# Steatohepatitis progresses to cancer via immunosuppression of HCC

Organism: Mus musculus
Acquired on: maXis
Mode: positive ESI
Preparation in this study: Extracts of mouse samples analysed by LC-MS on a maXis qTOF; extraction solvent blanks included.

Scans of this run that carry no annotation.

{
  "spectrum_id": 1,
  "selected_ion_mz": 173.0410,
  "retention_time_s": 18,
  "peaks": {"84.080": 2, "98.070": 1, "114.054": 2, "114.896": 1, "116.067": 1, "125.045": 1, "126.070": 3, "126.092": 1, "127.912": 2, "128.075": 1, "128.108": 2, "145.052": 2, "151.044": 2, "151.116": 1, "152.075": 1, "154.074": 1, "156.097": 1, "156.148": 1, "157.063": 3, "162.052": 2, "171.074": 2, "173.041": 100}
}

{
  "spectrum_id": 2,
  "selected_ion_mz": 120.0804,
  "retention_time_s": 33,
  "peaks": {"103.049": 11, "120.079": 100}
}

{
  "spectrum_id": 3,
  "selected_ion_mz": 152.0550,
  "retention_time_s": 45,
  "peaks": {"130.016": 17, "152.056": 100}
}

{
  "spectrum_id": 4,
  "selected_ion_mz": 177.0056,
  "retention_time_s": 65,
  "peaks": {"84.962": 32, "98.978": 16, "102.969": 10, "104.862": 8, "112.075": 10, "118.942": 10, "119.046": 12, "122.977": 14, "123.126": 11, "130.065": 10, "130.998": 19, "138.088": 14, "148.994": 13, "149.013": 38, "160.076": 53, "167.024": 17, "177.007": 100}
}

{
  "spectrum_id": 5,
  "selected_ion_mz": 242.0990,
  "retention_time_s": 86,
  "peaks": {"99.044": 13, "112.039": 11, "117.051": 10, "127.027": 11, "127.044": 20, "129.105": 10, "147.116": 8, "149.010": 11, "149.059": 12, "173.983": 10, "177.956": 8, "192.109": 14, "193.027": 12, "199.076": 12, "217.988": 14, "224.077": 12, "230.158": 13, "230.895": 10, "234.055": 11, "235.118": 13, "240.132": 10, "242.098": 100}
}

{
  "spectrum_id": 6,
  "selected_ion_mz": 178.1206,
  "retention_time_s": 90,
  "peaks": {"84.080": 10, "84.960": 5, "99.042": 5, "100.085": 7, "103.038": 5, "119.048": 11, "133.033": 3, "133.069": 5, "135.050": 5, "147.119": 5, "149.014": 5, "156.023": 4, "159.063": 3, "160.004": 4, "160.072": 5, "162.052": 4, "169.981": 4, "174.979": 7, "178.120": 100}
}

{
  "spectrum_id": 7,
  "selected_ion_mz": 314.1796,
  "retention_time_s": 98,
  "peaks": {"116.069": 15, "142.096": 13, "152.082": 7, "173.088": 7, "182.073": 8, "189.050": 7, "200.174": 7, "201.117": 7, "208.100": 7, "217.123": 8, "225.101": 7, "252.114": 7, "255.128": 14, "265.913": 7, "277.177": 8, "284.924": 6, "285.043": 8, "286.194": 6, "290.049": 6, "312.152": 8, "312.193": 7, "314.182": 100}
}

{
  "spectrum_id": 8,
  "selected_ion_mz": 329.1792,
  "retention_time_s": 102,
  "peaks": {"116.068": 43, "127.086": 33, "128.083": 11, "130.083": 11, "136.047": 11, "141.102": 23, "171.114": 17, "183.108": 11, "186.123": 44, "186.989": 11, "187.107": 25, "187.138": 16, "199.143": 12, "214.117": 100, "215.114": 12, "239.123": 11, "281.150": 16, "309.150": 12, "320.662": 12, "321.651": 11, "327.160": 13, "329.176": 52}
}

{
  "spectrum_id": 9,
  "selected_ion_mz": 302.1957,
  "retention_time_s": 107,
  "peaks": {"86.098": 17, "102.091": 32, "116.070": 18, "123.118": 19, "132.103": 18, "141.101": 17, "144.082": 15, "159.112": 17, "183.094": 28, "184.148": 21, "194.099": 15, "215.054": 15, "233.148": 26, "255.138": 18, "267.093": 15, "269.115": 16, "278.062": 18, "285.180": 18, "293.065": 17, "300.090": 17, "300.180": 34, "302.197": 100}
}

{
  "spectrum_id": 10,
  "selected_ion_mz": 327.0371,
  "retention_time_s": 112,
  "peaks": {"162.010": 10, "188.015": 13, "213.122": 14, "232.027": 30, "233.036": 59, "234.040": 19, "246.044": 34, "252.002": 16, "260.020": 11, "261.029": 57, "262.036": 14, "263.998": 19, "265.008": 16, "279.019": 15, "279.993": 65, "280.027": 18, "280.985": 12, "281.992": 16, "295.017": 52, "308.026": 100, "309.032": 14, "327.037": 43}
}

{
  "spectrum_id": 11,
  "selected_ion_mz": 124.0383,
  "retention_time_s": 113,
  "peaks": {"84.960": 5, "124.037": 100}
}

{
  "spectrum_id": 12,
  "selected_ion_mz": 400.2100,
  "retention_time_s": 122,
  "peaks": {"116.071": 13, "144.124": 13, "155.081": 24, "156.072": 15, "160.033": 14, "183.070": 17, "184.107": 29, "196.105": 14, "202.105": 19, "209.090": 21, "215.135": 23, "245.096": 14, "256.125": 17, "278.147": 19, "285.125": 14, "305.148": 15, "366.158": 27, "383.141": 14, "383.197": 19, "385.106": 14, "398.218": 44, "400.214": 100}
}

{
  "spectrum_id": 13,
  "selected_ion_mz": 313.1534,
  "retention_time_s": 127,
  "peaks": {"102.091": 36, "116.068": 100, "129.107": 25, "134.059": 26, "141.106": 26, "171.112": 49, "181.092": 24, "196.070": 26, "199.105": 64, "200.157": 27, "216.139": 42, "221.135": 49, "248.126": 32, "253.115": 34, "261.159": 25, "267.145": 98, "269.207": 26, "277.056": 28, "294.149": 28, "306.687": 26, "311.141": 77, "311.183": 25}
}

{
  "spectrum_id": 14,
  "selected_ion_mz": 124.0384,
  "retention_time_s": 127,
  "peaks": {"113.969": 7, "124.040": 100}
}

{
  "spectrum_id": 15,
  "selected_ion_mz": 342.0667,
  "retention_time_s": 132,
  "peaks": {"170.061": 5, "182.060": 5, "232.029": 33, "243.077": 7, "246.042": 35, "247.049": 16, "248.017": 6, "258.044": 24, "263.044": 7, "264.053": 12, "265.055": 5, "276.054": 12, "279.028": 12, "290.013": 10, "291.025": 12, "294.047": 74, "295.047": 11, "296.036": 7, "306.046": 100, "307.050": 22, "330.120": 5, "340.175": 8}
}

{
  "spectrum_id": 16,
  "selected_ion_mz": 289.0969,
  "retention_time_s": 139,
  "peaks": {"84.081": 6, "116.070": 6, "120.047": 8, "128.071": 8, "136.074": 5, "155.078": 6, "159.114": 6, "175.125": 4, "186.101": 4, "195.119": 6, "221.969": 4, "227.112": 5, "240.078": 4, "242.135": 4, "242.172": 6, "243.077": 4, "249.104": 4, "254.150": 4, "271.092": 10, "287.101": 5, "287.195": 7, "289.095": 100}
}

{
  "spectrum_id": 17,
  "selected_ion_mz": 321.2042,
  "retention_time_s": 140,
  "peaks": {"110.069": 33, "116.073": 51, "121.065": 42, "131.084": 50, "145.080": 39, "147.112": 60, "151.123": 44, "166.086": 44, "175.112": 35, "181.092": 43, "187.142": 35, "215.185": 40, "226.125": 41, "267.171": 37, "285.177": 37, "287.200": 54, "294.182": 50, "303.194": 100, "304.181": 43, "305.197": 48, "319.137": 46, "321.201": 62}
}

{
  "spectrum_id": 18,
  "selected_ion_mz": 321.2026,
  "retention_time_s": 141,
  "peaks": {"86.095": 24, "116.068": 28, "120.078": 36, "129.102": 40, "147.118": 27, "148.073": 30, "149.058": 29, "153.071": 24, "169.072": 29, "182.111": 34, "188.108": 31, "205.119": 30, "215.137": 27, "225.163": 30, "230.129": 27, "232.133": 28, "263.137": 25, "280.128": 39, "303.200": 42, "304.196": 44, "305.208": 42, "319.161": 100}
}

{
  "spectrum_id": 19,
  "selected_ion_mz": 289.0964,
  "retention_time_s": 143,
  "peaks": {"84.083": 6, "85.040": 5, "116.070": 7, "169.098": 3, "195.055": 3, "202.167": 3, "213.056": 4, "227.138": 4, "235.094": 3, "235.126": 3, "253.120": 4, "254.100": 3, "255.831": 3, "261.094": 5, "269.191": 4, "271.087": 3, "271.261": 3, "283.170": 3, "287.145": 4, "287.174": 3, "287.202": 5, "289.095": 100}
}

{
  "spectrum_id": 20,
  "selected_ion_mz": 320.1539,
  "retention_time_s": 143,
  "peaks": {"79.057": 62, "104.051": 38, "122.058": 72, "124.042": 33, "124.076": 75, "125.095": 97, "129.104": 59, "136.074": 100, "147.129": 33, "149.056": 35, "150.057": 84, "157.100": 35, "168.050": 38, "175.118": 33, "209.126": 35, "260.089": 45, "263.131": 46, "269.196": 39, "270.195": 33, "294.179": 89, "301.178": 42, "303.192": 49}
}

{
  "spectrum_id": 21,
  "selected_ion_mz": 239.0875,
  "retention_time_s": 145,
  "peaks": {"86.096": 17, "107.044": 8, "119.073": 8, "123.043": 9, "125.103": 8, "126.054": 11, "133.067": 13, "133.101": 10, "144.078": 18, "151.103": 9, "155.976": 7, "166.106": 12, "175.111": 21, "176.118": 15, "181.090": 12, "189.108": 12, "192.098": 7, "192.137": 8, "203.068": 8, "213.160": 11, "222.141": 11, "239.089": 100}
}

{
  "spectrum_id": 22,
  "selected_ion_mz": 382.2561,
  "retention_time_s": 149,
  "peaks": {"86.096": 15, "127.086": 35, "155.079": 39, "156.081": 7, "167.085": 7, "212.161": 12, "230.182": 10, "235.120": 7, "240.173": 7, "244.193": 10, "268.163": 15, "286.175": 9, "291.130": 7, "301.162": 12, "332.064": 9, "336.179": 7, "363.214": 7, "364.249": 32, "365.193": 9, "380.194": 8, "380.216": 12, "382.259": 100}
}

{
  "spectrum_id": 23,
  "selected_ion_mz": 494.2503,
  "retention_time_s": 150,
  "peaks": {"116.072": 9, "120.083": 7, "129.106": 4, "165.055": 6, "166.085": 4, "178.084": 9, "214.104": 12, "232.120": 5, "247.140": 9, "297.155": 4, "325.155": 5, "333.178": 6, "351.159": 6, "379.187": 16, "440.214": 6, "451.172": 5, "458.228": 6, "475.292": 4, "491.258": 8, "491.279": 10, "492.248": 12, "494.250": 100}
}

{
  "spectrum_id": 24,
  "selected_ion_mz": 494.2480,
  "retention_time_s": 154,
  "peaks": {"116.071": 17, "149.062": 9, "196.092": 14, "201.119": 10, "213.122": 9, "214.103": 14, "253.058": 9, "305.167": 9, "322.702": 11, "323.142": 9, "346.183": 14, "351.152": 9, "379.185": 17, "393.202": 10, "454.259": 10, "470.171": 11, "478.191": 10, "491.247": 25, "492.250": 10, "492.296": 23, "492.590": 11, "494.250": 100}
}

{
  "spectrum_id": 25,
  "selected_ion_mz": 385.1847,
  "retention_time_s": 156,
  "peaks": {"113.058": 9, "117.074": 9, "123.055": 55, "127.086": 18, "132.100": 10, "144.079": 10, "155.081": 36, "173.095": 9, "182.079": 11, "189.094": 9, "209.116": 10, "215.131": 16, "252.026": 11, "263.138": 25, "264.138": 10, "268.160": 20, "333.208": 9, "372.401": 9, "374.216": 10, "383.188": 12, "383.227": 31, "385.184": 100}
}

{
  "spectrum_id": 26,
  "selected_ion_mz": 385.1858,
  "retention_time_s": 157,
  "peaks": {"86.098": 15, "112.115": 14, "116.072": 59, "123.054": 25, "124.074": 15, "139.035": 21, "155.081": 63, "187.116": 21, "204.987": 13, "241.157": 16, "263.139": 40, "268.161": 34, "289.227": 13, "303.165": 18, "325.096": 14, "365.188": 21, "369.228": 15, "382.184": 19, "383.111": 22, "383.184": 45, "383.219": 20, "385.186": 100}
}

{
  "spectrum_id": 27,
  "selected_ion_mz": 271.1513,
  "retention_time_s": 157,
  "peaks": {"84.080": 57, "99.043": 67, "100.078": 57, "116.072": 61, "118.089": 76, "120.085": 69, "121.086": 69, "123.081": 67, "127.040": 88, "157.099": 98, "159.110": 73, "167.014": 71, "167.143": 67, "177.086": 86, "182.115": 92, "187.154": 76, "188.081": 76, "207.135": 59, "209.044": 57, "218.998": 57, "251.117": 63, "269.163": 100}
}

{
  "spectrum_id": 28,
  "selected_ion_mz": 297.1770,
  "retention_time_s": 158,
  "peaks": {"86.097": 24, "121.040": 23, "130.086": 12, "139.049": 53, "156.118": 8, "157.062": 10, "173.130": 9, "177.116": 10, "187.055": 16, "207.138": 9, "224.101": 9, "251.059": 15, "252.131": 14, "253.125": 8, "261.113": 8, "263.114": 8, "279.118": 16, "287.082": 11, "287.804": 9, "291.107": 9, "295.144": 29, "297.178": 100}
}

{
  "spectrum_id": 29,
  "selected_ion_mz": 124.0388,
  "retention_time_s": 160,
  "peaks": {"123.053": 10, "123.120": 5, "123.888": 4, "124.037": 100, "124.087": 26}
}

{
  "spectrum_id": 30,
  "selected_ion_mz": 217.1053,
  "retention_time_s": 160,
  "peaks": {"130.058": 6, "131.084": 5, "146.037": 6, "155.071": 22, "156.077": 7, "157.102": 6, "163.034": 5, "164.984": 5, "173.079": 25, "174.086": 6, "178.084": 9, "181.061": 6, "183.115": 8, "183.806": 8, "188.109": 7, "192.077": 8, "199.093": 19, "199.143": 8, "199.942": 9, "202.110": 9, "204.810": 12, "217.107": 100}
}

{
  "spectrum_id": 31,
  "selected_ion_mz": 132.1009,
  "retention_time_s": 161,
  "peaks": {"86.097": 100, "104.007": 8, "109.026": 10, "113.962": 12, "132.103": 81}
}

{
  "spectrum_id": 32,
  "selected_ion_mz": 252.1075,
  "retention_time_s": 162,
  "peaks": {"84.082": 47, "86.097": 100, "95.084": 70, "97.065": 46, "113.058": 60, "155.035": 47, "156.080": 58, "159.050": 98, "160.079": 58, "161.063": 49, "162.019": 51, "166.060": 47, "193.081": 74, "195.123": 51, "197.104": 58, "200.110": 49, "210.101": 58, "228.089": 49, "229.109": 49, "234.115": 60, "237.116": 56, "241.990": 77}
}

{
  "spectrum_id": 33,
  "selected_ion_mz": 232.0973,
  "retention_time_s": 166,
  "peaks": {"81.072": 19, "89.042": 11, "110.068": 11, "116.068": 22, "117.038": 100, "131.044": 14, "132.080": 11, "147.044": 12, "151.108": 16, "153.053": 10, "159.052": 12, "159.096": 17, "166.086": 11, "173.077": 10, "174.095": 10, "184.093": 82, "185.095": 10, "187.136": 12, "197.122": 16, "215.125": 67, "216.107": 33, "217.123": 10}
}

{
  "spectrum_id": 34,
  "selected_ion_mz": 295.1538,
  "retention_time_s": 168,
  "peaks": {"110.007": 18, "128.100": 18, "157.063": 32, "165.069": 25, "182.109": 27, "184.103": 22, "185.054": 36, "195.061": 22, "209.138": 20, "214.089": 26, "229.067": 21, "230.154": 26, "231.094": 19, "248.098": 17, "260.090": 48, "261.139": 22, "266.115": 17, "272.184": 25, "279.156": 22, "293.141": 27, "293.176": 17, "295.152": 100}
}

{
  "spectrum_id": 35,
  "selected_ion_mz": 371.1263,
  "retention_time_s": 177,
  "peaks": {"148.075": 23, "166.086": 100, "167.088": 4, "208.058": 4, "228.033": 11, "255.164": 5, "273.158": 13, "291.167": 58, "292.169": 12, "369.179": 7}
}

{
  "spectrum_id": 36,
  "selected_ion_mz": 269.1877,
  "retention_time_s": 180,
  "peaks": {"107.087": 17, "107.994": 13, "113.040": 12, "116.025": 13, "131.086": 17, "132.102": 12, "145.100": 14, "149.099": 11, "169.104": 13, "170.105": 15, "180.103": 18, "183.016": 10, "185.131": 19, "189.101": 16, "190.094": 15, "193.104": 10, "197.134": 30, "223.136": 14, "241.198": 20, "249.170": 11, "260.131": 11, "269.190": 100}
}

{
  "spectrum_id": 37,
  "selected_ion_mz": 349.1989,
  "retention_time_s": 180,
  "peaks": {"123.055": 22, "123.116": 31, "147.082": 20, "163.073": 24, "166.088": 27, "171.117": 22, "211.153": 27, "224.149": 22, "241.168": 22, "250.148": 26, "251.155": 20, "267.183": 23, "285.179": 32, "287.197": 22, "303.192": 43, "307.224": 21, "313.205": 24, "315.191": 32, "329.179": 22, "330.200": 28, "331.172": 26, "347.178": 100}
}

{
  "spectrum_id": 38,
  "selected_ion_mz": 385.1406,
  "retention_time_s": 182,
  "peaks": {"124.076": 9, "180.101": 76, "181.104": 7, "303.168": 100, "304.172": 15, "383.204": 6}
}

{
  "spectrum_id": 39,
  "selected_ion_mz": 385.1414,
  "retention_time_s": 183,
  "peaks": {"124.075": 10, "180.101": 81, "181.104": 7, "303.169": 100, "304.171": 19, "383.201": 4}
}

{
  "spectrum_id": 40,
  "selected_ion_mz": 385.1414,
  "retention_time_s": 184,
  "peaks": {"124.075": 11, "180.100": 59, "181.105": 7, "303.169": 100, "304.171": 17}
}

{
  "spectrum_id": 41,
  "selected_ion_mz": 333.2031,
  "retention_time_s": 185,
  "peaks": {"133.103": 54, "136.074": 60, "169.096": 70, "185.098": 51, "193.098": 50, "209.129": 100, "227.161": 78, "251.175": 62, "252.175": 60, "267.172": 51, "269.186": 76, "270.194": 76, "285.182": 58, "287.201": 59, "297.186": 73, "298.180": 83, "299.183": 72, "308.052": 46, "313.168": 49, "315.149": 78, "316.191": 87, "331.188": 71}
}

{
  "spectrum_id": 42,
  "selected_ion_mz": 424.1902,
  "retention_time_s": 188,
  "peaks": {"86.098": 9, "115.051": 6, "124.076": 18, "138.090": 5, "145.104": 5, "166.086": 8, "180.101": 98, "181.105": 13, "196.132": 6, "213.162": 5, "224.139": 5, "303.169": 100, "304.134": 8, "304.170": 22, "305.169": 5, "309.181": 5, "345.203": 5, "359.142": 6, "377.138": 17, "381.221": 7, "407.171": 7, "424.187": 7}
}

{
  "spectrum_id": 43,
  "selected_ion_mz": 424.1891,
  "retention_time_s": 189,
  "peaks": {"124.073": 10, "180.101": 100, "181.102": 14, "191.140": 5, "196.132": 5, "254.071": 5, "295.176": 6, "303.167": 90, "304.139": 7, "304.170": 6, "327.195": 5, "359.121": 6, "377.135": 10, "381.230": 5, "382.248": 5, "389.152": 6, "404.173": 5, "411.787": 5, "418.458": 4, "422.174": 5, "422.219": 5, "422.242": 5}
}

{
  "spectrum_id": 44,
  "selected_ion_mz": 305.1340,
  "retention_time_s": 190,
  "peaks": {"81.074": 4, "99.114": 4, "120.082": 10, "124.076": 9, "131.049": 3, "135.122": 4, "138.091": 7, "145.099": 6, "180.101": 28, "181.104": 12, "191.106": 4, "219.124": 4, "246.124": 4, "253.192": 4, "271.206": 9, "285.120": 4, "285.176": 8, "286.186": 4, "287.127": 8, "287.204": 4, "303.170": 15, "305.135": 100}
}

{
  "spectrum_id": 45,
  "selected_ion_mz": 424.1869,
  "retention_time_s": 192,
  "peaks": {"116.072": 12, "123.044": 7, "124.078": 9, "134.061": 8, "138.969": 7, "154.086": 7, "164.071": 9, "165.108": 6, "180.100": 92, "181.103": 10, "189.052": 7, "206.051": 7, "259.105": 7, "270.187": 11, "281.117": 7, "303.166": 100, "304.176": 28, "309.206": 7, "328.159": 7, "387.146": 8, "421.902": 7, "424.181": 60}
}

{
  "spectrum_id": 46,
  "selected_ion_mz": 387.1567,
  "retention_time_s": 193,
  "peaks": {"180.101": 100, "181.103": 7, "303.170": 21, "305.183": 34, "306.186": 6}
}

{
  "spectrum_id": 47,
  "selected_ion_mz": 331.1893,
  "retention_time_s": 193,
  "peaks": {"116.071": 43, "120.082": 54, "131.085": 52, "159.118": 41, "168.090": 52, "169.098": 35, "173.099": 45, "178.028": 38, "180.090": 36, "187.108": 43, "195.111": 46, "211.110": 56, "267.170": 100, "268.175": 96, "270.181": 42, "283.162": 39, "285.187": 42, "287.187": 38, "313.182": 64, "314.172": 39, "315.155": 41, "315.192": 74}
}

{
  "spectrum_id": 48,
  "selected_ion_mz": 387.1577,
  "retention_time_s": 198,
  "peaks": {"81.071": 6, "110.066": 9, "126.031": 5, "134.097": 17, "147.113": 8, "173.091": 8, "180.100": 100, "181.101": 13, "193.118": 6, "195.142": 7, "305.186": 20, "306.182": 6, "335.182": 8, "351.216": 17, "353.217": 6, "371.220": 11, "373.087": 6, "385.132": 9, "385.174": 23, "385.211": 14, "385.236": 11, "385.290": 6}
}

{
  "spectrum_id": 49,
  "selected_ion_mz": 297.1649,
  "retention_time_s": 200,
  "peaks": {"117.067": 6, "118.085": 12, "139.036": 6, "148.038": 4, "197.079": 8, "199.076": 5, "215.118": 4, "219.149": 5, "221.103": 6, "221.165": 7, "233.072": 5, "235.142": 8, "253.160": 7, "261.177": 5, "263.157": 6, "280.170": 7, "281.205": 5, "285.093": 5, "286.183": 6, "291.131": 5, "295.149": 5, "297.163": 100}
}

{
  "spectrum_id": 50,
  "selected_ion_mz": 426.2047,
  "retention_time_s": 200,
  "peaks": {"138.091": 4, "180.101": 100, "181.104": 14, "213.133": 4, "255.136": 4, "305.183": 43, "306.192": 4, "353.244": 5, "371.261": 6, "389.264": 5, "424.175": 9}
}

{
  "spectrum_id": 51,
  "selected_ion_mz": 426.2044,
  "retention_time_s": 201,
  "peaks": {"120.081": 7, "126.089": 5, "180.102": 100, "181.106": 12, "188.070": 5, "195.148": 6, "220.123": 7, "221.153": 5, "258.124": 6, "300.142": 12, "305.185": 63, "306.189": 19, "315.211": 5, "347.180": 6, "353.245": 14, "371.257": 39, "387.193": 6, "389.263": 16, "408.235": 6, "424.183": 27, "424.224": 9, "426.204": 16}
}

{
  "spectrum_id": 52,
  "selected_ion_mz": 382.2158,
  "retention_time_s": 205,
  "peaks": {"129.069": 23, "166.088": 20, "173.134": 38, "180.101": 100, "181.099": 24, "207.117": 20, "223.107": 20, "245.146": 21, "253.162": 20, "265.151": 25, "283.172": 52, "301.181": 51, "329.176": 28, "336.188": 60, "337.195": 22, "347.183": 54, "348.188": 30, "349.199": 26, "363.196": 28, "364.192": 34, "365.742": 21, "382.221": 43}
}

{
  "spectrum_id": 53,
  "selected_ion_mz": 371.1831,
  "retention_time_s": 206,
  "peaks": {"135.078": 11, "151.107": 8, "159.078": 9, "226.135": 9, "227.177": 8, "229.150": 9, "259.133": 9, "277.134": 11, "286.184": 13, "288.199": 8, "293.183": 8, "329.115": 8, "335.182": 14, "335.219": 13, "340.170": 12, "352.215": 9, "353.175": 17, "353.239": 9, "359.704": 9, "369.174": 19, "369.225": 32, "371.179": 100}
}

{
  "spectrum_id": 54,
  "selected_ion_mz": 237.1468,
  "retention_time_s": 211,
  "peaks": {"79.058": 46, "86.097": 44, "91.055": 56, "93.070": 70, "95.050": 58, "105.073": 46, "107.054": 64, "137.098": 72, "139.078": 54, "139.122": 60, "174.155": 100, "177.123": 74, "178.068": 48, "191.145": 60, "197.092": 58, "201.097": 46, "201.110": 48, "214.098": 54, "215.117": 56, "219.135": 92, "221.155": 60, "222.070": 52}
}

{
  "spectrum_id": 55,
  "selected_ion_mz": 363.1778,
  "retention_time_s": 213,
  "peaks": {"173.114": 14, "180.091": 17, "185.096": 19, "225.091": 17, "235.146": 14, "255.162": 14, "271.205": 14, "291.192": 15, "299.161": 14, "309.206": 22, "325.198": 17, "327.151": 19, "331.192": 18, "336.187": 22, "345.127": 33, "345.165": 48, "346.129": 17, "346.172": 25, "347.182": 24, "348.196": 18, "361.209": 100, "363.176": 82}
}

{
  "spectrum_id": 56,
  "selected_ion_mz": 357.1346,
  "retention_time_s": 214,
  "peaks": {"136.061": 6, "171.116": 6, "173.097": 5, "215.142": 7, "229.155": 32, "230.161": 8, "247.124": 5, "275.162": 100, "276.164": 19, "355.185": 4, "357.136": 12}
}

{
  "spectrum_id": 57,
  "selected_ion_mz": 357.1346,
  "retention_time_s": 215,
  "peaks": {"171.115": 6, "229.157": 37, "230.161": 6, "275.162": 100, "276.165": 16, "357.135": 10}
}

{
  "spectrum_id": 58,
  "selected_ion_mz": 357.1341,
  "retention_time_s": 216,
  "peaks": {"171.115": 10, "211.140": 4, "229.156": 41, "230.161": 11, "231.169": 6, "275.161": 100, "276.165": 29, "311.130": 5, "355.156": 5, "357.134": 20}
}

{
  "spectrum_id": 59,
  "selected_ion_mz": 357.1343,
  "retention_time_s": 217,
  "peaks": {"171.115": 9, "229.155": 39, "230.160": 7, "275.163": 100, "276.168": 15, "341.169": 4, "355.173": 6, "357.134": 11}
}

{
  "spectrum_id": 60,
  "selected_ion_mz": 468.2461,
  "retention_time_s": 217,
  "peaks": {"130.084": 5, "156.074": 9, "211.123": 8, "212.129": 4, "225.136": 9, "226.142": 7, "271.140": 6, "277.214": 4, "283.145": 6, "285.158": 31, "286.165": 7, "299.201": 4, "343.162": 13, "344.172": 100, "345.174": 21, "465.244": 4, "466.224": 5, "468.247": 97}
}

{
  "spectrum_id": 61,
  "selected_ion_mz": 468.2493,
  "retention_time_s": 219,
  "peaks": {"156.078": 9, "182.088": 3, "211.119": 5, "225.137": 5, "269.124": 3, "270.135": 5, "283.142": 5, "285.157": 14, "286.155": 4, "331.187": 3, "343.164": 17, "344.171": 46, "345.175": 12, "393.271": 3, "450.203": 4, "451.234": 5, "452.180": 3, "466.185": 5, "466.233": 9, "466.281": 5, "466.302": 5, "468.249": 100}
}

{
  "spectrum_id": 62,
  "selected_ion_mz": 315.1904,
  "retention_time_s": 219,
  "peaks": {"85.064": 23, "95.087": 21, "109.063": 20, "119.086": 19, "133.098": 22, "148.080": 28, "161.129": 38, "177.128": 25, "195.118": 20, "199.142": 25, "203.130": 21, "219.134": 32, "225.157": 21, "261.162": 26, "267.169": 29, "297.144": 20, "299.168": 34, "300.196": 24, "313.105": 30, "313.154": 30, "313.182": 30, "315.190": 100}
}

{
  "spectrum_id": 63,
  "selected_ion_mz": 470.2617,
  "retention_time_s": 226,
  "peaks": {"145.101": 6, "156.074": 12, "166.085": 9, "180.096": 10, "209.131": 8, "211.124": 9, "247.083": 7, "253.197": 6, "271.141": 9, "271.211": 7, "285.160": 21, "299.200": 13, "317.207": 6, "343.167": 10, "344.170": 25, "345.179": 85, "346.182": 10, "451.152": 8, "451.269": 6, "468.243": 39, "468.300": 11, "470.264": 100}
}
